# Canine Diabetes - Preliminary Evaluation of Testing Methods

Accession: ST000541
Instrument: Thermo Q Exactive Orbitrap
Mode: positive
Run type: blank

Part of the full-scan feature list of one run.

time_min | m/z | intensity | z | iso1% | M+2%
6.71 | 218.9837 | 1.2e5 | - | - | -
6.71 | 90.5028 | 7.8e4 | - | - | -
6.71 | 234.1230 | 1.3e5 | 1 | 18 | -
6.76 | 164.9943 | 8.2e4 | - | - | -
6.76 | 102.0079 | 7.3e4 | - | - | -
6.77 | 247.1658 | 1.8e5 | 1 | 14 | -
6.78 | 89.5066 | 5.4e5 | - | - | -
6.79 | 99.0139 | 2.0e5 | - | - | -
6.80 | 128.0542 | 6.9e4 | - | - | -
6.80 | 180.1589 | 2.5e5 | - | - | -
6.80 | 152.1278 | 2.3e5 | - | - | -
6.80 | 117.0908 | 1.4e5 | - | - | -
6.80 | 89.0598 | 1.1e5 | - | - | -
6.81 | 90.5066 | 7.4e4 | - | - | -
6.83 | 165.1119 | 4.6e5 | 1 | 6 | -
6.83 | 143.0393 | 4.6e5 | 1 | 6 | -
6.83 | 187.0937 | 3.8e5 | - | - | -
6.83 | 210.1694 | 1.6e5 | - | - | -
6.83 | 182.1383 | 1.6e5 | - | - | -
6.84 | 102.0060 | 1.1e5 | - | - | -
6.85 | 210.1118 | 1.9e5 | - | - | -
6.86 | 90.5067 | 9.3e4 | - | - | -
6.87 | 122.0962 | 5.0e5 | 1 | 9 | -
6.89 | 156.0418 | 1.2e5 | - | - | -
6.90 | 90.5066 | 9.3e4 | - | - | -
6.93 | 90.5062 | 9.1e4 | - | - | -
6.94 | 89.5066 | 6.0e5 | - | - | -
6.95 | 130.0649 | 2.4e5 | - | - | -
6.96 | 99.0138 | 2.0e5 | - | - | -
6.98 | 179.1256 | 7.6e4 | - | - | -
6.99 | 171.0341 | 7.3e4 | - | - | -
6.99 | 83.5168 | 1.1e5 | - | - | -
6.99 | 89.5066 | 6.0e5 | - | - | -
6.99 | 90.5065 | 1.1e5 | - | - | -
7.01 | 178.1222 | 5.8e5 | - | - | -
7.02 | 199.0290 | 1.0e5 | - | - | -
7.03 | 129.0543 | 1.8e5 | - | - | -
7.03 | 147.0651 | 7.9e4 | - | - | -
7.03 | 134.0360 | 2.2e5 | - | - | -
7.03 | 111.0433 | 1.5e5 | - | - | -
